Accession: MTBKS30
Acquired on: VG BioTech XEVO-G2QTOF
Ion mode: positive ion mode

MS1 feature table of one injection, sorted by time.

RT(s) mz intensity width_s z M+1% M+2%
324 641.180 5.4e2 2 - - -
324 1249.324 1.2e3 1 - - -
324 514.230 6.6e2 1 - - -
324 512.238 6.1e2 1 - - -
324 672.203 1.2e3 1 - - -
324 594.174 1.1e3 2 1 47 15
324 611.178 7.5e2 2 1 42 39
324 219.173 8.5e2 1 - - -
324 607.157 7.0e2 1 - - -
324 1170.363 5.4e2 1 1 73 -
325 1165.378 1.2e3 2 - - -
325 467.211 5.2e2 2 - - -
325 1155.372 5.1e2 1 1 71 -
325 512.228 4.6e2 1 - - -
325 567.217 8.4e2 2 - - -
325 678.267 4.9e2 1 - - -
325 491.171 4.8e2 4 - - -
325 1166.365 5.7e2 2 - - -
325 1263.328 5.4e2 1 - - -
325 175.147 5.0e2 1 - - -
325 513.211 1.6e3 1 - - -
325 1166.388 8.2e2 1 - - -
325 177.165 4.8e2 2 - - -
325 485.218 6.3e2 2 1 26 -
325 1054.358 6.1e2 0 - - -
325 678.249 5.3e2 0 - - -
325 323.257 4.9e2 2 - - -
325 1166.402 4.5e2 2 - - -
326 514.234 4.7e2 1 - - -
326 1137.349 5.1e2 2 - - -
326 530.196 6.3e2 2 - - -
326 691.216 4.9e2 1 - - -
326 463.205 4.7e2 1 1 21 -
326 667.189 1.2e3 8 - - -
326 1071.373 9.8e2 1 - - -
326 301.214 6.8e2 1 - - -
326 678.261 7.2e2 2 - - -
326 628.169 6.4e2 1 - - -
326 1072.396 5.5e2 1 - - -
326 513.230 1.4e3 1 - - -
